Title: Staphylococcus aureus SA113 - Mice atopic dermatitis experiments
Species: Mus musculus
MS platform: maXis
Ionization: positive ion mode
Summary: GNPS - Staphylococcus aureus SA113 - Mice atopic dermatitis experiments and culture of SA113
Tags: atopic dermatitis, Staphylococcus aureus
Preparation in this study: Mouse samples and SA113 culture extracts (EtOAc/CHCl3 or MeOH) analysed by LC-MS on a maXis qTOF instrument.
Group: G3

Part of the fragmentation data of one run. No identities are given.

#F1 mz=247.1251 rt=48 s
m/z	81.023	118.090	123.086	132.103	137.096	151.115	166.087	167.104	169.065	176.990	183.097	187.842	189.122	201.005	201.120	203.125	212.089	219.147	228.095	229.078	247.128
Abundance	0.04	0.14	0.09	0.24	0.12	0.12	0.13	0.13	0.09	0.09	0.15	0.03	0.13	0.10	0.14	0.05	0.16	0.14	0.03	0.14	1.00

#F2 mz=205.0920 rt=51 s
m/z	118.063	131.074	170.061	188.072	189.071
Abundance	0.07	0.04	0.07	1.00	0.16

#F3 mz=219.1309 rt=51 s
m/z	123.071	128.090	132.097	173.126	177.083	202.155	219.130
Abundance	0.29	0.22	0.76	0.26	0.27	0.27	1.00

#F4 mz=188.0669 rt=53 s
m/z	97.989	103.057	109.064	111.071	115.963	128.080	132.102	141.960	144.016	145.820	145.928	146.059	147.114	153.060	159.967	169.059	169.089	170.084	171.104	188.070
Abundance	0.09	0.08	0.07	0.12	0.10	0.09	0.30	0.07	0.03	0.08	0.12	0.21	0.08	0.14	0.11	0.09	0.07	0.16	0.22	1.00

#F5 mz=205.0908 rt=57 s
m/z	146.060	188.070	189.074
Abundance	0.06	1.00	0.15

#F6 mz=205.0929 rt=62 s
m/z	146.061	188.070	189.075
Abundance	0.06	1.00	0.11

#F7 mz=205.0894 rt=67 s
m/z	146.058	159.092	188.070	189.074
Abundance	0.07	0.06	1.00	0.12

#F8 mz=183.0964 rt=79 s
m/z	83.050	88.929	113.956	125.030	125.061	131.968	137.094	138.066	141.957	155.067	159.971	165.049	165.089	170.061	177.976
Abundance	0.39	0.35	0.29	0.30	0.25	0.26	0.43	0.20	1.00	0.44	0.79	0.43	0.39	0.35	0.59

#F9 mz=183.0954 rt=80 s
m/z	86.098	91.967	110.066	114.963	122.103	134.121	137.063	142.020	144.953	159.972	167.062	177.978
Abundance	0.12	0.16	0.14	0.11	0.14	0.05	0.15	0.06	0.18	1.00	0.22	0.17

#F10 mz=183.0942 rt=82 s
m/z	86.094	123.041	123.079	141.938	141.962	142.949	155.111	159.970	165.092	177.073
Abundance	0.19	0.05	0.16	0.11	0.42	0.13	0.20	1.00	0.28	0.19

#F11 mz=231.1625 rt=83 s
m/z	86.097	87.074	87.101	170.119	173.024	185.165	197.117	214.946	224.981
Abundance	1.00	0.42	0.35	0.25	0.29	0.89	0.31	0.32	0.35

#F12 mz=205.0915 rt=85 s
m/z	144.081	146.056	188.070	189.074
Abundance	0.04	0.05	1.00	0.17

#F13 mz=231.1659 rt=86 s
m/z	86.096	87.100	97.067	185.118	185.154	185.176	195.101	195.126	197.116	213.155	215.125
Abundance	1.00	0.18	0.26	0.22	0.27	0.21	0.38	0.21	0.12	0.08	0.19

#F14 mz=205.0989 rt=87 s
m/z	146.060	159.090	170.061	188.070	189.075	205.099
Abundance	0.13	0.05	0.04	1.00	0.11	0.20

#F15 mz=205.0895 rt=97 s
m/z	146.058	188.071	189.074
Abundance	0.05	1.00	0.16

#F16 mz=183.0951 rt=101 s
m/z	90.948	97.966	106.902	137.050	141.961	142.126	148.976	159.973	165.089	170.054	177.980	183.099
Abundance	0.05	0.03	0.04	0.03	0.06	0.01	0.05	0.12	0.01	0.04	0.02	1.00

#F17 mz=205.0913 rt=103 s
m/z	146.060	188.070	189.074
Abundance	0.14	1.00	0.11

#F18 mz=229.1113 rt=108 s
m/z	106.037	115.079	116.072	118.083	128.860	137.029	169.087	183.086	183.110	184.105	195.065	211.109	211.141
Abundance	0.27	0.40	0.31	0.48	0.17	0.15	0.31	0.40	0.87	0.53	0.31	1.00	0.26

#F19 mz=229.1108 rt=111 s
m/z	84.044	86.094	116.066	118.082	123.944	124.129	125.990	149.058	167.072	169.059	179.070	183.112	184.112	186.961	192.069	193.121	204.971	211.103	212.106	212.134
Abundance	0.09	0.04	0.12	0.39	0.11	0.08	0.10	0.07	0.07	0.06	0.10	1.00	0.06	0.09	0.08	0.06	0.06	0.25	0.12	0.13

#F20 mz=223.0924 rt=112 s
m/z	84.036	130.046	164.074	189.109	198.948	201.124	216.960	217.004	217.040	223.095
Abundance	0.03	0.03	0.04	0.03	0.03	0.03	0.04	0.03	0.01	1.00

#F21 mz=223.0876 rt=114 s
m/z	86.095	116.069	135.016	155.969	165.101	167.066	167.107	173.128	175.032	184.003	195.147	205.101	217.074
Abundance	0.68	0.62	1.00	0.19	0.59	0.51	0.48	0.80	0.60	0.19	0.42	0.31	0.53

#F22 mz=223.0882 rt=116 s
m/z	104.052	123.122	143.034	166.122	189.052	205.122	217.071
Abundance	0.79	1.00	0.69	0.52	0.69	0.73	0.62

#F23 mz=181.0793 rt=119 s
m/z	97.977	99.046	105.021	123.043	139.963	141.960	159.963	162.182	165.088	181.082
Abundance	0.06	0.05	0.03	0.04	0.06	0.11	0.06	0.02	0.04	1.00

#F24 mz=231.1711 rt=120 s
m/z	107.089	116.074	139.075	141.000	155.106	157.064	168.855	169.085	185.167	195.061	197.075	204.136	214.111	214.158	219.125	231.170
Abundance	0.14	0.15	0.13	0.10	0.10	0.05	0.03	0.09	0.19	0.08	0.12	0.03	0.08	0.08	0.09	1.00

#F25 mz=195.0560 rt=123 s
m/z	134.096	135.042
Abundance	1.00	0.66

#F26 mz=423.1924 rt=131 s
m/z	223.094	224.090	225.108
Abundance	1.00	0.10	0.16

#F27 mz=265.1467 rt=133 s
m/z	95.082	101.055	104.056	118.083	120.079	130.092	143.087	143.118	145.069	145.085	156.098	157.126	165.017	166.092	183.101	207.062	209.106	213.087	219.146	223.051	225.063	229.146	233.107	237.119	244.170	256.155	263.084	263.148
Abundance	0.14	0.24	0.23	0.21	1.00	0.17	0.29	0.19	0.16	0.13	0.22	0.26	0.15	0.21	0.39	0.17	0.17	0.19	0.45	0.34	0.33	0.20	0.13	0.15	0.12	0.25	0.14	0.20

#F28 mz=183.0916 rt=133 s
m/z	81.070	90.945	93.075	95.085	97.070	99.046	101.066	109.097	119.086	121.059	123.079	125.031	125.059	137.070	137.096	141.093	147.078	153.050	154.982	155.088	155.105	156.102	159.946	159.974	165.047	165.090	166.095	172.065
Abundance	0.07	0.05	0.08	0.06	0.07	0.14	0.09	0.06	0.06	0.05	0.19	0.05	0.30	0.08	0.07	0.09	0.08	0.06	0.06	0.06	0.08	0.07	0.05	0.05	0.06	1.00	0.06	0.05

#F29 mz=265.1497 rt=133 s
m/z	82.027	109.068	118.070	120.079	125.094	157.134	164.061	166.089	167.090	170.998	173.080	182.069	183.096	185.139	186.125	188.983	195.962	206.119	207.173	220.145	221.094	223.091	239.064	244.161	247.139	248.132	265.152
Abundance	0.03	0.08	0.07	0.25	0.06	0.07	0.03	0.10	0.08	0.03	0.05	0.05	0.08	0.11	0.08	0.06	0.08	0.07	0.07	0.04	0.06	0.06	0.03	0.07	0.05	0.08	1.00

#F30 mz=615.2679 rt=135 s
m/z	199.116	207.098	228.176	240.134	247.073	247.110	248.112	258.146	261.121	279.164	289.128	294.998	297.140	309.186	327.131	351.165	352.171	353.092	358.133	365.217	369.172	383.136	408.119	413.264	414.160	437.202	467.220	500.163
Abundance	0.10	0.10	0.10	0.28	0.12	1.00	0.09	0.09	0.12	0.16	0.10	0.09	0.11	0.12	0.12	0.24	0.11	0.10	0.11	0.11	0.15	0.13	0.10	0.10	0.09	0.16	0.10	0.09
